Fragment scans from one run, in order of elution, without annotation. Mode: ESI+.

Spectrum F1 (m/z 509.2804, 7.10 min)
95.0772 (4), 104.0838 (3), 118.1237 (3), 124.9964 (3), 135.0008 (3), 184.0724 (11), 208.8924 (8), 247.2292 (4), 331.2249 (3), 453.1345 (6), 453.2085 (18), 454.2197 (6), 509.2773 (100)

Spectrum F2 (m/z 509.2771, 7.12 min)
124.9980 (5), 153.0759 (4), 184.0693 (16), 184.9625 (3), 263.0559 (3), 264.2498 (3), 329.2080 (3), 335.2079 (3), 353.2735 (3), 405.2354 (3), 453.2047 (16), 454.2281 (4), 509.2768 (100)

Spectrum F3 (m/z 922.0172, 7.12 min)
126.0536 (4), 135.0034 (6), 146.9798 (7), 184.0729 (45), 337.2437 (5), 509.2741 (12), 510.2795 (9), 531.2562 (12), 532.2678 (6), 549.2400 (7), 589.2391 (4), 591.1566 (5), 626.4648 (5), 922.0193 (100)

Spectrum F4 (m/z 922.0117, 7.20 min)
104.1111 (6), 146.9852 (11), 184.0755 (15), 189.9303 (5), 226.9507 (8), 301.1417 (9), 515.8120 (5), 529.3105 (5), 723.4874 (5), 922.0146 (100)

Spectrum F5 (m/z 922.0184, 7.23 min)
135.0027 (6), 158.9666 (6), 171.0696 (6), 184.0742 (18), 301.1473 (11), 302.1335 (5), 312.1349 (5), 337.2725 (9), 339.2814 (5), 535.0820 (6), 644.0082 (6), 789.9849 (5), 810.6089 (8), 922.0186 (100)

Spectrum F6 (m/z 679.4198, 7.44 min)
135.0044 (4), 147.0621 (3), 184.0720 (53), 185.0781 (5), 213.0962 (4), 221.0898 (5), 302.1814 (4), 339.2094 (3), 432.2158 (4), 679.4160 (100)

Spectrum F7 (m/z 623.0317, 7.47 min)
184.0744 (10), 331.9543 (17), 351.9658 (14), 393.9659 (33), 413.9784 (17), 415.9811 (21), 455.9872 (26), 457.9816 (10), 475.9912 (31), 477.9922 (52), 540.0065 (100), 541.0060 (14), 558.0185 (34), 623.0295 (79)

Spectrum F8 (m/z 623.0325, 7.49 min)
289.9435 (12), 331.9544 (21), 353.9539 (8), 393.9705 (28), 413.9769 (19), 415.9719 (18), 455.9782 (25), 457.9871 (13), 475.9907 (31), 477.9903 (53), 540.0051 (100), 541.0086 (13), 558.0172 (27), 623.0356 (91)

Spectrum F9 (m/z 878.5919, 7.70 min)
104.1030 (8), 135.0099 (10), 146.9808 (31), 158.9645 (20), 184.0709 (60), 381.2969 (100), 382.2954 (22), 605.5586 (8), 627.5345 (13), 751.5358 (12), 810.5053 (9), 810.5890 (28), 811.5803 (21), 811.6263 (13)

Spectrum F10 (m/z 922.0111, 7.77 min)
146.0962 (7), 146.9835 (12), 168.0731 (7), 184.0747 (25), 186.0806 (5), 200.9426 (6), 253.1526 (5), 446.8830 (5), 497.3499 (9), 522.8889 (6), 723.4733 (5), 723.5110 (7), 752.4065 (5), 922.0150 (100)

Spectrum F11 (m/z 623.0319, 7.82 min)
289.9446 (8), 290.9308 (7), 331.9429 (8), 351.9596 (9), 393.9702 (31), 413.9830 (15), 415.9720 (21), 455.9845 (24), 475.9932 (28), 477.9884 (34), 540.0023 (100), 541.0043 (11), 558.0139 (32), 623.0364 (96)

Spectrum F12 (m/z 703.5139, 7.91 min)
158.9702 (3), 184.0730 (100), 226.9481 (9), 251.0782 (4), 251.1248 (17), 252.1249 (4), 361.2284 (4), 363.1534 (6), 363.1787 (10), 363.2464 (90), 364.2542 (23), 365.1356 (14), 365.2539 (8), 366.1376 (5)

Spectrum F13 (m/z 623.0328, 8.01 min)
184.0711 (8), 289.9470 (11), 331.9482 (13), 393.9703 (22), 413.9709 (10), 415.9788 (15), 455.9821 (20), 475.9788 (29), 477.9872 (42), 540.0065 (100), 541.0109 (13), 557.9647 (8), 558.0182 (22), 623.0319 (98)

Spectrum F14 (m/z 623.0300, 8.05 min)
184.0636 (9), 289.9473 (17), 331.9514 (12), 351.9599 (10), 393.9693 (30), 413.9702 (14), 415.9706 (20), 455.9886 (25), 475.9894 (19), 477.9904 (44), 540.0041 (100), 541.0066 (8), 558.0057 (24), 623.0295 (78)

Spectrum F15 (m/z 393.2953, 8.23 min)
134.9891 (3), 145.1114 (3), 149.0232 (100), 150.0249 (13), 163.1093 (3), 167.0329 (6), 184.0543 (4), 184.0739 (9), 189.0561 (3), 264.2617 (12), 265.2567 (5), 281.1749 (5), 391.2538 (4), 393.2906 (55)

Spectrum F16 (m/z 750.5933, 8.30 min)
146.9778 (5), 184.0222 (11), 184.0718 (68), 189.0131 (18), 216.9219 (15), 226.9433 (7), 301.1480 (11), 315.1575 (7), 342.8677 (6), 404.0920 (6), 413.1310 (6), 413.1859 (10), 413.2614 (100), 414.2622 (38)

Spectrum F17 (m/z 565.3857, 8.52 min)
109.1051 (5), 135.0072 (5), 140.0696 (5), 158.9635 (9), 183.0666 (7), 184.8956 (5), 185.8726 (5), 226.9474 (20), 242.8390 (8), 353.2796 (6), 520.5087 (6), 563.4186 (7), 565.3828 (100)

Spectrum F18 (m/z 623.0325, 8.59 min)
290.9170 (12), 309.9526 (13), 331.9466 (15), 351.9610 (16), 393.9754 (31), 413.9778 (14), 415.9779 (14), 455.9844 (19), 475.9864 (36), 477.9892 (39), 540.0074 (100), 541.0085 (19), 558.0219 (43), 623.0359 (93)

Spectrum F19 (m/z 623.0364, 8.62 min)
331.9560 (15), 351.9579 (18), 393.9661 (27), 413.9779 (14), 415.9635 (27), 455.9692 (20), 455.9932 (16), 475.9954 (34), 477.9880 (42), 539.9112 (14), 540.0078 (100), 541.0009 (17), 558.0028 (36), 623.0290 (98)

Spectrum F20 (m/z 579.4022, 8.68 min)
184.8930 (2), 195.0598 (2), 197.0748 (12), 198.0832 (2), 216.9253 (2), 317.9020 (2), 383.3304 (2), 405.3114 (10), 406.3303 (2), 423.3214 (3), 576.5191 (2), 577.4272 (3), 577.4741 (2), 579.4005 (100)

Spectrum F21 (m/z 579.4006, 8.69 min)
148.1200 (2), 158.9503 (2), 184.8859 (4), 191.0262 (4), 197.0733 (14), 226.9511 (4), 248.8877 (3), 274.2534 (2), 405.3009 (8), 423.3313 (2), 564.5257 (3), 577.3860 (4), 577.4506 (4), 579.4001 (100)

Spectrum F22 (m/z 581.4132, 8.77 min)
135.0077 (8), 184.8886 (6), 197.0371 (8), 197.0770 (100), 215.0844 (6), 252.8684 (7), 283.2589 (9), 367.2934 (7), 367.3371 (14), 368.3359 (5), 369.3411 (6), 579.3666 (5), 579.4265 (13), 581.4156 (30)

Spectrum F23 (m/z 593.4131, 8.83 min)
158.9641 (2), 184.8934 (3), 200.9492 (3), 209.0784 (5), 211.0929 (13), 212.0978 (3), 226.9585 (3), 405.3071 (8), 406.3134 (2), 497.2679 (3), 519.3887 (2), 591.4409 (3), 591.4842 (3), 593.4103 (100)

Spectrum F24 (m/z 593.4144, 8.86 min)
135.0025 (1), 184.8744 (1), 200.9557 (1), 209.0780 (1), 211.0924 (11), 212.0940 (1), 252.8768 (1), 320.8685 (1), 405.3054 (6), 406.3236 (3), 423.3260 (2), 497.2809 (2), 591.4192 (1), 593.4166 (100)

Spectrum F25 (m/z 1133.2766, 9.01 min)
226.9525 (28), 239.0975 (10), 299.0566 (11), 352.8891 (9), 355.0785 (10), 357.0565 (9), 429.0833 (14), 751.5166 (10), 810.4998 (12), 810.5774 (18), 810.6363 (18), 811.5397 (11), 811.6044 (12), 1133.2831 (100)

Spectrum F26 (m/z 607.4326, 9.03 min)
200.9231 (11), 200.9523 (34), 216.9162 (7), 219.0672 (6), 223.0954 (7), 225.1085 (35), 226.9498 (9), 270.9859 (7), 283.2712 (9), 604.3786 (7), 604.4098 (6), 605.4595 (9), 605.5544 (6), 607.4340 (100)

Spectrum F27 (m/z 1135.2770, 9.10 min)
158.9640 (11), 226.9492 (26), 270.9860 (6), 352.8941 (6), 355.0740 (9), 384.8515 (6), 467.1499 (7), 599.3308 (9), 810.5873 (18), 811.6042 (6), 836.5580 (8), 1133.0574 (6), 1133.2826 (87), 1135.2686 (100)

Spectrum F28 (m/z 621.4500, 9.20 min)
216.9242 (21), 226.9520 (23), 233.0809 (12), 239.1257 (27), 287.9417 (11), 331.9557 (18), 413.9714 (13), 455.9907 (11), 476.0005 (10), 477.9923 (29), 540.0102 (50), 558.0107 (35), 618.4218 (23), 621.4463 (100)

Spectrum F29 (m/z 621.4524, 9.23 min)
226.9487 (23), 237.1111 (39), 331.9576 (25), 351.9525 (25), 393.9705 (24), 415.9609 (20), 455.9663 (20), 455.9917 (18), 475.9903 (21), 477.9761 (39), 540.0063 (100), 558.0151 (42), 619.4385 (26), 619.5213 (33)

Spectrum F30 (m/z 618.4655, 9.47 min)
216.9194 (88), 226.9582 (25), 251.0849 (30), 331.9472 (33), 425.1822 (25), 455.9781 (38), 475.9801 (27), 477.9827 (34), 539.9940 (86), 558.0222 (62), 560.4879 (100), 561.4760 (30), 561.5078 (25), 616.5296 (27)

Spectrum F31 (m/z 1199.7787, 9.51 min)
226.9504 (3), 394.8764 (2), 607.9612 (1), 730.3007 (2), 810.6165 (3), 812.6035 (2), 1134.2811 (2), 1197.5137 (1), 1197.7460 (9), 1197.7798 (9), 1199.7762 (100)

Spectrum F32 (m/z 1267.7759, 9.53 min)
1197.7679 (8), 1198.6965 (4), 1199.5121 (7), 1199.6158 (10), 1199.7709 (100), 1200.6603 (16), 1200.7845 (64), 1201.7902 (29), 1202.8051 (7), 1267.7759 (4)

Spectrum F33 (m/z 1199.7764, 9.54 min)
1197.6780 (2), 1197.7634 (4), 1199.7821 (100)

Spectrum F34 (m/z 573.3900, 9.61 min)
107.9695 (5), 135.0031 (12), 176.0572 (5), 184.8927 (5), 200.9577 (12), 204.9763 (11), 205.0453 (100), 206.0471 (11), 216.9206 (9), 226.9528 (6), 241.0647 (5), 244.9665 (5), 570.2581 (5), 573.3839 (27)

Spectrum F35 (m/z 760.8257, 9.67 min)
158.9592 (20), 184.0704 (100), 200.9477 (6), 216.9223 (51), 218.9220 (14), 226.9525 (98), 253.0971 (10), 284.9102 (5), 294.9359 (16), 334.8276 (6), 352.8972 (26), 354.8911 (6), 362.9201 (6), 420.8490 (8)

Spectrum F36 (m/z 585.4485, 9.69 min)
107.9690 (5), 135.0046 (10), 158.9596 (10), 176.0592 (9), 200.9535 (11), 216.9198 (10), 243.9393 (6), 289.9189 (5), 486.3656 (6), 529.3538 (9), 529.3938 (7), 530.3918 (6), 582.5988 (4), 585.4514 (100)

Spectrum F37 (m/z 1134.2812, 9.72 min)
162.0517 (7), 167.0546 (7), 226.9509 (53), 239.0943 (14), 299.0590 (12), 300.0658 (9), 352.8900 (7), 355.0641 (16), 357.0475 (9), 359.0262 (12), 488.8755 (9), 810.6092 (10), 811.5726 (8), 1134.2798 (100)

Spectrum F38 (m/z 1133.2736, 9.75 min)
167.0574 (9), 216.9222 (18), 225.0163 (8), 226.9514 (28), 239.0982 (26), 240.0968 (9), 270.9595 (9), 299.0611 (15), 301.0615 (12), 355.0711 (12), 362.9229 (11), 429.0941 (11), 430.0891 (12), 1133.2709 (100)

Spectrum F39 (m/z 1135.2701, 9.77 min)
167.0589 (6), 176.0323 (7), 216.9233 (6), 226.9486 (27), 241.0915 (8), 270.9835 (8), 352.8925 (9), 420.8853 (8), 430.9232 (8), 743.5793 (6), 1133.1301 (15), 1133.1793 (12), 1133.2845 (91), 1135.2777 (100)

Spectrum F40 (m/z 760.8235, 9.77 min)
135.0061 (7), 158.9636 (35), 184.0740 (70), 185.0756 (8), 216.9204 (45), 218.9155 (17), 226.9510 (100), 227.9532 (11), 270.9804 (7), 294.9389 (9), 352.9001 (18), 354.9040 (10), 362.9218 (8), 430.8963 (7)

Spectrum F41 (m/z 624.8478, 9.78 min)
158.9587 (25), 216.9203 (53), 218.9145 (17), 226.9522 (55), 413.9727 (6), 415.9677 (6), 457.9904 (7), 475.9848 (8), 477.9799 (8), 539.9503 (10), 540.0073 (22), 621.8762 (9), 622.0277 (100), 623.0339 (42)

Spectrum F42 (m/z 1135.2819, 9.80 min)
158.9619 (10), 216.9246 (9), 218.9209 (7), 226.9484 (42), 239.0659 (9), 299.0652 (7), 369.1258 (6), 420.8718 (13), 430.9230 (8), 520.8046 (7), 558.8329 (7), 810.5952 (7), 1133.2662 (77), 1135.2778 (100)

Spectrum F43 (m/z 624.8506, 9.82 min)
135.0046 (5), 158.9649 (9), 216.8850 (7), 216.9199 (26), 218.9154 (9), 219.0592 (22), 226.9512 (36), 351.9557 (5), 352.9011 (7), 393.9601 (9), 539.9883 (18), 558.0069 (6), 622.0226 (100), 623.0337 (21)

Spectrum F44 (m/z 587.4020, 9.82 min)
121.1002 (4), 158.9685 (4), 161.1322 (12), 175.1458 (5), 200.9468 (6), 216.9249 (4), 219.0594 (100), 220.0618 (8), 221.0684 (3), 226.9501 (5), 369.3495 (4), 384.8522 (4), 585.4442 (4), 587.4000 (20)

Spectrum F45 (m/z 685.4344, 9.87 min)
216.9234 (1), 685.4342 (100)

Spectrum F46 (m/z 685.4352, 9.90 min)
685.4356 (100)

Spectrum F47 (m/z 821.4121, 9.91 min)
157.0856 (7), 158.9662 (2), 216.9240 (3), 218.9020 (3), 226.9514 (6), 352.9047 (2), 685.2620 (4), 685.4353 (100), 686.4376 (53), 687.4432 (14)

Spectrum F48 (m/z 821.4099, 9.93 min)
134.9995 (5), 157.0853 (9), 158.9608 (6), 216.9220 (11), 218.9177 (9), 226.9526 (17), 270.9748 (5), 410.8585 (5), 685.2332 (5), 685.3320 (11), 685.4380 (100), 686.3521 (8), 686.4391 (46), 687.4529 (13)

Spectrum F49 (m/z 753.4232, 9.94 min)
158.9647 (13), 200.9545 (6), 208.8947 (6), 216.9217 (28), 218.9236 (11), 226.9493 (25), 284.8993 (5), 342.8705 (5), 615.5086 (7), 685.3025 (9), 685.4301 (100), 686.3414 (6), 686.4406 (48), 687.4536 (7)

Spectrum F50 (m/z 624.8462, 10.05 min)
148.9349 (6), 158.9630 (30), 200.9554 (8), 216.9211 (46), 218.9196 (18), 226.9520 (56), 475.9916 (9), 477.9785 (7), 539.9648 (7), 540.0126 (23), 557.9956 (11), 622.0276 (100), 622.9977 (12), 623.0345 (16)

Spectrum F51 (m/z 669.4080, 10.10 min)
134.9988 (9), 158.9668 (8), 200.9501 (11), 226.9510 (8), 233.0764 (100), 234.0818 (14), 270.9717 (10), 303.1659 (8), 311.2908 (25), 312.2985 (9), 369.3512 (8), 601.4185 (60), 602.4202 (20), 667.5469 (13)

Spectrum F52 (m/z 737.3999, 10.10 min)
135.0048 (18), 158.9633 (7), 200.9506 (10), 226.9508 (18), 233.0761 (100), 234.0732 (9), 260.9495 (9), 270.9680 (15), 369.3326 (7), 369.3592 (15), 601.3250 (10), 601.4191 (57), 602.3868 (12), 602.4261 (21)

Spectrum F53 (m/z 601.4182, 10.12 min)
135.0024 (15), 147.1182 (7), 159.1115 (6), 161.1328 (6), 200.9537 (15), 215.1791 (6), 226.9525 (7), 233.0141 (5), 233.0732 (100), 234.0786 (13), 235.0809 (5), 369.3472 (8), 563.4243 (4), 601.4240 (13)

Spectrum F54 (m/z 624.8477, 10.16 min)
158.9616 (32), 216.9211 (39), 218.9104 (6), 218.9301 (6), 226.9509 (48), 227.9496 (5), 284.9104 (5), 455.9799 (6), 477.9787 (9), 539.9979 (14), 621.9196 (7), 622.0267 (100), 622.9663 (7), 623.0264 (17)

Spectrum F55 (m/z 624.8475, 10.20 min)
134.9988 (8), 158.9644 (35), 200.9547 (8), 216.9251 (53), 218.9217 (15), 226.9500 (63), 416.9744 (6), 477.9983 (9), 540.0174 (9), 558.0053 (8), 621.9306 (11), 622.0313 (100), 622.9955 (12), 623.0385 (17)

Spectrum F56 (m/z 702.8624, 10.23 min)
158.9304 (4), 158.9622 (29), 159.9658 (5), 177.0405 (2), 177.0764 (3), 223.0986 (2), 226.9514 (100), 227.9569 (2), 294.9339 (4), 298.0271 (3), 362.9227 (14), 365.1353 (3), 430.8325 (2), 699.6248 (3)

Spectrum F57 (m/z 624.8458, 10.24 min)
158.9632 (44), 188.0140 (5), 200.9495 (5), 216.9201 (41), 218.9231 (12), 226.9494 (48), 393.9405 (5), 477.9646 (5), 539.9684 (8), 540.0038 (13), 558.0226 (8), 621.8625 (7), 622.0255 (100), 623.0292 (21)

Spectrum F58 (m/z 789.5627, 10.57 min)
158.9606 (9), 184.0368 (12), 184.0731 (100), 226.9173 (9), 226.9511 (30), 244.9775 (8), 270.9689 (11), 312.0340 (11), 351.2150 (11), 353.2214 (8), 719.5419 (9), 721.5145 (12), 721.5765 (18), 722.5596 (21)

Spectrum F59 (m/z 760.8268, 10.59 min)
158.9679 (19), 162.0086 (6), 184.0708 (14), 200.9453 (6), 216.9238 (44), 218.9201 (28), 226.9498 (100), 294.9394 (11), 325.9365 (6), 352.8839 (9), 395.2603 (7), 420.8665 (8), 673.4857 (6), 691.5311 (7)

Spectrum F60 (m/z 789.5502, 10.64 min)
176.0678 (5), 184.0741 (100), 200.9458 (8), 226.9484 (26), 243.9453 (5), 244.9883 (8), 312.0407 (4), 353.2267 (15), 354.2348 (5), 719.5283 (4), 721.4762 (7), 721.5355 (19), 721.5750 (34), 722.5763 (13)

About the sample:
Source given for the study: animalia
Mass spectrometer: maXis
Preparation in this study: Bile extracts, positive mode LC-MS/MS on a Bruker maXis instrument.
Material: bile
Method: positive mode LC-MS/MS, maXis
Dataset: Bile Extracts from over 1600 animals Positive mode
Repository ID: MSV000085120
